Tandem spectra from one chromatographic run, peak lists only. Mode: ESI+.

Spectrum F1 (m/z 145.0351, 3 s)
strong (>30%): 122.019
medium (5-30%): 84.960 97.008 121.966
weak (<5%): 102.970

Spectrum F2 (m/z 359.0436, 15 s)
strong (>30%): 269.048 359.044
medium (5-30%): 62.982 132.003 146.019 199.990 204.024 255.032 257.048 287.059 301.038
weak (<5%): 134.019 138.052 315.053

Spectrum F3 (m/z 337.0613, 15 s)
strong (>30%): 337.061
medium (5-30%): 132.003 138.052 146.019 175.045 178.009 203.076 204.024 217.056 221.087 233.051 247.066 279.056
weak (<5%): 62.982

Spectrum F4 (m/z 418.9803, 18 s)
strong (>30%): 112.896 199.991 381.025 418.981
medium (5-30%): 96.922 98.919 114.893 269.049 323.017 359.045 382.030
weak (<5%): 200.993 255.033 381.071

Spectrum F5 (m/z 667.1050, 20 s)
strong (>30%): 315.079 375.015
medium (5-30%): 331.053

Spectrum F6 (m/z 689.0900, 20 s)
strong (>30%): 315.079 353.036
medium (5-30%): 182.042 337.060 396.998
weak (<5%): 316.082

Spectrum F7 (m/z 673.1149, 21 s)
strong (>30%): 315.079 337.062
medium (5-30%): 199.991 204.024 381.026
weak (<5%): 338.063

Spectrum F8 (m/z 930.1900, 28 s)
strong (>30%): 160.060 293.097
medium (5-30%): 132.065

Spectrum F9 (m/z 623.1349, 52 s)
strong (>30%): 287.055 331.044
medium (5-30%): 225.054 243.065 305.064
weak (<5%): 218.035 349.053

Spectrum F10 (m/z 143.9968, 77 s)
strong (>30%): 84.960 120.024 122.019
medium (5-30%): 97.008 102.970 120.981

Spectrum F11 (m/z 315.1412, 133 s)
strong (>30%): 315.141
medium (5-30%): 102.091
weak (<5%): 111.043 152.161 185.922

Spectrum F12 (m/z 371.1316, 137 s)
strong (>30%): 371.131
medium (5-30%): 53.981 61.963 206.117 210.148

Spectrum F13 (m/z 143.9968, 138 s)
strong (>30%): 84.960 97.008 120.024 122.019
medium (5-30%): 102.013 102.970 120.981

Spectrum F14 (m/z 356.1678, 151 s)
strong (>30%): 356.169
medium (5-30%): 208.819
weak (<5%): 114.016

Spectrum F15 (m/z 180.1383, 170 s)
strong (>30%): 56.965 97.991 116.002 180.138
medium (5-30%): 116.972 134.012 165.070 166.078

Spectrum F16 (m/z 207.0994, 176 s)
strong (>30%): 84.960 143.997
medium (5-30%): 102.970 120.980 125.986 207.099

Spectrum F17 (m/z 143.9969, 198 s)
strong (>30%): 84.960 120.024 122.019
medium (5-30%): 60.958 78.997 79.018 88.023 97.008 102.970 120.981 121.966

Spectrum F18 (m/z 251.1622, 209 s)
strong (>30%): 251.162
medium (5-30%): 62.976 110.032

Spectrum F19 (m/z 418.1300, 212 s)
strong (>30%): 418.124
medium (5-30%): 196.247 315.722

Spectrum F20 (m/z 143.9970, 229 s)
strong (>30%): 84.960 120.024 122.019
medium (5-30%): 60.958 79.018 88.023 97.008 102.013 102.970 121.967

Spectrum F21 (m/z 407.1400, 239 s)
strong (>30%): 407.143
medium (5-30%): 69.034 260.201
weak (<5%): 65.008

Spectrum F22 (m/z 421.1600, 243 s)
strong (>30%): 421.159
medium (5-30%): 99.044 148.085 267.987 274.216

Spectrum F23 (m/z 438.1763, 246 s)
strong (>30%): 438.176
medium (5-30%): 88.045 134.841 176.858 274.217 286.228 399.199 416.403

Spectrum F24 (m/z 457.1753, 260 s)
strong (>30%): 257.070 275.080 385.117
medium (5-30%): 106.089 107.020 147.033 165.043 185.011 203.023

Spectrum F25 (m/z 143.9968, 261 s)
strong (>30%): 79.018 84.960 120.024 122.019
medium (5-30%): 60.958 88.023 97.008 102.970 120.981 121.966
weak (<5%): 70.013

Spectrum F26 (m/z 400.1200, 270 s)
strong (>30%): 400.115
medium (5-30%): 125.890 208.971 227.203 375.703

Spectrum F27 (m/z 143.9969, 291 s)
strong (>30%): 79.018 84.960 88.023 120.024 121.966 122.019
medium (5-30%): 56.965 60.958 62.929 70.013 97.008 102.970 103.956 120.965

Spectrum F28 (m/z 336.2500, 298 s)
strong (>30%): 336.252
medium (5-30%): 80.948 105.070 182.165 253.987 304.226 314.769
weak (<5%): 52.998 61.941

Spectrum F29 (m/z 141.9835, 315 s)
strong (>30%): 79.018 118.967
medium (5-30%): 58.961 59.931 60.958 88.023 97.008 113.964 120.024
weak (<5%): 72.937 75.100 100.957

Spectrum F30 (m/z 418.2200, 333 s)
strong (>30%): 119.086 120.089
medium (5-30%): 121.092

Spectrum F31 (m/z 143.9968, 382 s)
strong (>30%): 79.018 84.960 88.023 121.966
medium (5-30%): 56.965 60.958 62.929 70.013 102.970 103.956 122.019
weak (<5%): 97.008 120.965

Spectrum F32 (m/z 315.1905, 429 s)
strong (>30%): 315.191
medium (5-30%): 55.052 80.948 82.892 115.838

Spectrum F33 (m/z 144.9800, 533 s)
strong (>30%): 121.966
medium (5-30%): 62.929 103.955

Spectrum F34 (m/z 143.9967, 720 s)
strong (>30%): 79.018 84.960 88.023 121.966 122.019
medium (5-30%): 56.965 60.958 62.929 70.013 102.970 103.955 120.024 120.965 120.980

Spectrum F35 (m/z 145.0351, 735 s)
strong (>30%): 121.966 122.019
medium (5-30%): 62.929 84.960 97.008

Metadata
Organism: Homo sapiens
Acquired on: Q Exactive
Sample: material: blood plasma; time: Visit1; clinical group: sleep deprivation; sampling clock time: 17:20; method: C18 positive mode Q Exactive; extract: methanol-water (4:1)
Title: ONR Primary - Human-Plasma
